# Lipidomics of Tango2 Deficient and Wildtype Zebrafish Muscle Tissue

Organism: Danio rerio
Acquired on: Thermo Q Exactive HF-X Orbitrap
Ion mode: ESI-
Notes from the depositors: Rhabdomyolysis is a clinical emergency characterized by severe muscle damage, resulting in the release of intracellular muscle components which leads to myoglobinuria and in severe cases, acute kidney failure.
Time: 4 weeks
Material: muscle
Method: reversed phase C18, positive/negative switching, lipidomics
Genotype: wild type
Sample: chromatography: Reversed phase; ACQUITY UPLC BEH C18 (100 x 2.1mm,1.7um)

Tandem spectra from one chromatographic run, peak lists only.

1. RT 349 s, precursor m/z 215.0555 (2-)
strong (>30%): 125.8724 182.8592
medium (5-30%): 194.9876 157.8627 166.9925 128.9949 60.9284 197.1189 126.8805 153.1283 195.0067 186.8977 122.8933 171.1019 116.9950
weak (<5%): 167.0081 170.8713 159.0424 61.9875 175.0001 67.4026 74.8831 139.4675 80.3895 83.2038 96.1873 234.0579 51.4864

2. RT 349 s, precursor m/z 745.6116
strong (>30%): 60.9261 701.1400 301.7099 60.9230 117.1371

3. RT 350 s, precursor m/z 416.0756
strong (>30%): 160.8416 416.0757
weak (<5%): 381.1062

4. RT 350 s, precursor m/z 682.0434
strong (>30%): 453.0338 682.0423 213.0147
medium (5-30%): 143.0111 650.0542 301.7037 239.0103 649.0582 92.9950
weak (<5%): 229.0078 304.7210 193.1916 139.0075 361.7414

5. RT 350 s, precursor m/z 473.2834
strong (>30%): 473.2834
medium (5-30%): 216.0296 216.0025
weak (<5%): 205.1601 457.2566 316.1612 452.9899 293.0652 459.1676 429.2304 116.1376

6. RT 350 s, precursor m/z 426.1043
strong (>30%): 125.8724 381.1068 157.8624
medium (5-30%): 216.2204 126.8802
weak (<5%): 426.1046 378.1282 96.9589 80.9640

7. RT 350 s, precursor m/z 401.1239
strong (>30%): 162.8930 401.1239
medium (5-30%): 216.2070 255.2332 161.8931 360.9983
weak (<5%): 313.1841 144.8706 216.2331 340.9896 352.9833 380.9833 357.1780

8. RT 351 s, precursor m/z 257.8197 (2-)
strong (>30%): 221.8425 219.8455
weak (<5%): 257.8205

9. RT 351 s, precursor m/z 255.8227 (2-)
strong (>30%): 219.8454

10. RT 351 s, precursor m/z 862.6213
strong (>30%): 60.9298 701.9140 213.0138 60.9265 111.8825 192.8669 152.9673

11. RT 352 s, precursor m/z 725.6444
strong (>30%): 60.9239 701.8871 318.8888 378.9332 136.0940

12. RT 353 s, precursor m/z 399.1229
strong (>30%): 160.8922 399.1233
medium (5-30%): 159.8931 378.9888
weak (<5%): 358.9954 60.9280 161.8934 338.9911

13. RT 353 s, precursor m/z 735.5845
strong (>30%): 215.8797 215.9059
medium (5-30%): 350.7866 511.7139 458.0793 348.8354 73.9528 96.0457

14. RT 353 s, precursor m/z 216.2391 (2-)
strong (>30%): 125.8724
medium (5-30%): 157.8625 126.8808 172.9928
weak (<5%): 170.8708 184.8582 156.8945 145.0263 219.0785

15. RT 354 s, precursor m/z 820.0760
strong (>30%): 216.2717 820.0797 305.2497
medium (5-30%): 643.7630 391.3440 295.8264 154.1529

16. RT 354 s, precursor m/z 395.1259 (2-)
strong (>30%): 156.8943 395.1249
medium (5-30%): 215.8601 286.9931
weak (<5%): 307.0016 60.7589 314.9882 156.9554 354.9950 334.9919 374.9917 62.1608 52.6178 110.0193 96.9589 296.0516 87.5788

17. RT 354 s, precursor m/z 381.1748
strong (>30%): 116.9276 126.8802 99.9248 381.1783 96.9592 125.8724
medium (5-30%): 115.9199 340.9803 100.9327 154.0533 360.9983 84.9378 208.0754 240.0659 320.9976 300.9891 337.1836
weak (<5%): 216.9912 255.2338 85.1130 369.1773 104.0684

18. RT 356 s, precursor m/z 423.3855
strong (>30%): 423.3854
weak (<5%): 158.8927 159.8932 166.8327 218.9787 123.8774 402.9837 342.9778

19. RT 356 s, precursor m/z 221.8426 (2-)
strong (>30%): 221.8425 162.8386
weak (<5%): 203.8320

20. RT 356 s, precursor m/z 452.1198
strong (>30%): 125.8725 407.1222 157.8626
medium (5-30%): 126.8803 215.8224 215.7959
weak (<5%): 452.1195 372.1539 432.0206 170.8707

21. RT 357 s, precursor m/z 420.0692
strong (>30%): 164.8357 420.0702
medium (5-30%): 162.8386
weak (<5%): 383.1028

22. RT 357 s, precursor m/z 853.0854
strong (>30%): 853.0873
medium (5-30%): 213.0143 301.7014 769.0518 474.8928 279.2339 381.3380 235.1057 467.7818 82.0830

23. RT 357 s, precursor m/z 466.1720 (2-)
strong (>30%): 407.1221 466.1716
medium (5-30%): 125.8724 126.8803 202.8869 218.6822 96.9589 157.8626
weak (<5%): 184.8770 430.0016 256.8995 184.9231 60.5875 196.8869

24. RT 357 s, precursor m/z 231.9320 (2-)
strong (>30%): 127.8695 175.9414 99.9249 159.8596 187.9419 115.9199 116.9277 143.9515
medium (5-30%): 186.9349 100.9327 129.9357 142.9435 84.9377 144.9229 128.8776 186.9165 147.9462 157.9306 218.6612 113.9405 141.9352 218.9232 181.8972 85.9455
weak (<5%): 204.8837 128.9280 122.8937 100.9259

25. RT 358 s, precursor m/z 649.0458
strong (>30%): 649.0458
medium (5-30%): 435.0228 216.0018
weak (<5%): 347.0114 629.0403 213.0151 367.0183 580.0581 387.0258 498.2473 51.9471 570.0264 65.0874 78.9095

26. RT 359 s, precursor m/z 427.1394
strong (>30%): 162.8930 427.1396
medium (5-30%): 215.1833 125.8724 395.1245 382.1104 156.8943 127.8696 80.9642 161.8934 144.8709 157.8624
weak (<5%): 406.9637 383.1027 145.8900 281.2506 79.9562 160.8922 159.8598 126.8722

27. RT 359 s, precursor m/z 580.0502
strong (>30%): 580.0503
medium (5-30%): 367.0351
weak (<5%): 560.0377 60.9291 301.7040 491.0460 559.0374 225.7822 338.6808

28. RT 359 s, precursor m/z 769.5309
strong (>30%): 255.2332 769.5319
medium (5-30%): 60.9248 513.2899 702.4826
weak (<5%): 216.0521 225.1890 197.7712 619.5334 96.9599 99.8602 57.9574 91.9289 57.0500

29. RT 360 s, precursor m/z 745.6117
strong (>30%): 219.0026 228.0219 567.9291 301.0300 150.8751
medium (5-30%): 173.9753 87.0077

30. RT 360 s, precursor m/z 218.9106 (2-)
strong (>30%): 160.8416
medium (5-30%): 174.9898 198.9995 215.7995
weak (<5%): 129.8664 201.8342 178.9925 125.8724 198.9816 158.8922 170.9870 127.8697 215.8249 184.8762 190.9921

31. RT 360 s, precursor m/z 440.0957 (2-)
strong (>30%): 158.8462 381.1064 440.0961
medium (5-30%): 126.8802 125.8725
weak (<5%): 202.8860 405.1258 60.9282 159.8938

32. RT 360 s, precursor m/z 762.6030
strong (>30%): 61.9873
medium (5-30%): 60.9247 301.7053 262.1870 248.7392 701.4062 317.9887 212.9539

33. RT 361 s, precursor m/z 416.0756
strong (>30%): 160.8416 416.0759
weak (<5%): 381.1063

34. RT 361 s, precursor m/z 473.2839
strong (>30%): 473.2835
weak (<5%): 205.1598 60.9286 457.2502 384.1928 452.9962 328.9811 326.9863

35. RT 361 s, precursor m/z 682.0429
strong (>30%): 453.0338 682.0413 213.0147
medium (5-30%): 143.0107 650.0546 453.1064
weak (<5%): 321.9050 160.8421 171.0727

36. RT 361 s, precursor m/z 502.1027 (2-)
strong (>30%): 219.8455
medium (5-30%): 215.4938 215.5302
weak (<5%): 160.8418 60.9330 482.0088

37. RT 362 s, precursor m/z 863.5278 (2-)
strong (>30%): 435.0197 629.0372 448.4117 909.4238
medium (5-30%): 121.6500 580.0503 417.1810 148.9111 146.3030

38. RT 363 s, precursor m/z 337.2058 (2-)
strong (>30%): 337.2063
medium (5-30%): 96.9592 216.0279 316.9869
weak (<5%): 296.9974 276.9886 60.7384 122.9752 60.7419 79.9563 78.9177 99.0731 99.9246 74.1137 193.3180 145.4094 57.7570 205.5851 181.0278 305.5390 54.3261 332.6329 57.0382

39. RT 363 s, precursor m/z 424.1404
strong (>30%): 159.8933 424.1402
medium (5-30%): 141.8674 158.8922 60.9289
weak (<5%): 142.8907 99.9247

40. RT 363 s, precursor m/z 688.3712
strong (>30%): 407.1227 688.3704 216.8671 126.8803
medium (5-30%): 125.8727 156.8149
weak (<5%): 181.7974

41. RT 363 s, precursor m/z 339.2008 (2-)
strong (>30%): 339.2008
medium (5-30%): 183.0117 216.8680
weak (<5%): 318.9843 290.9864 278.9872 60.6712 298.9947 118.1757 281.2503 60.6682 96.9593 185.8475 115.9202 60.2336 51.8596 185.8293

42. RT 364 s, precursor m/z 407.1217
strong (>30%): 407.1220 126.8803
medium (5-30%): 125.8725
weak (<5%): 157.8624 281.2502 387.0037 326.9866 367.0139 338.9907 346.9986 131.0073

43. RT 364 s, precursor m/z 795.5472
strong (>30%): 281.2490 795.5443
medium (5-30%): 513.2911 60.9299
weak (<5%): 701.3054 96.9593 60.9268 701.4236 569.5563 106.1328 446.8554 93.8953 398.3050

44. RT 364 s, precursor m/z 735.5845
strong (>30%): 60.9239 60.9270 93.8706 208.8984 607.4321 219.9417 403.1262

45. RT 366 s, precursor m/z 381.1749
strong (>30%): 116.9277 381.1748 99.9249
medium (5-30%): 100.9327 115.9198 84.9378 96.9593 337.1835
weak (<5%): 369.1750 360.9994 340.9877 351.1668 154.0529 208.0747

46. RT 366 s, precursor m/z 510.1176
strong (>30%): 160.8416 510.1166
medium (5-30%): 216.2447
weak (<5%): 437.1510 127.8698 475.1506

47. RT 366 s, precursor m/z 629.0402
strong (>30%): 629.0394
medium (5-30%): 215.0472
weak (<5%): 162.8392 301.7051 60.9291 609.0327 304.9936 589.0156 243.2846 171.8324

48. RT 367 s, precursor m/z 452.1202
strong (>30%): 125.8725 407.1222
medium (5-30%): 157.8626 126.8803 372.1530
weak (<5%): 218.9874 122.8933

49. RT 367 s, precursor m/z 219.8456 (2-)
strong (>30%): 219.8455 160.8416
weak (<5%): 201.8349 129.8667 125.8727 202.8869 184.8761

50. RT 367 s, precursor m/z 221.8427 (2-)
strong (>30%): 221.8425 162.8386
weak (<5%): 203.8318 127.8693 176.8366

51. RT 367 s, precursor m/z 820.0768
strong (>30%): 820.0773 60.9268
medium (5-30%): 701.5703 639.0441 217.9689
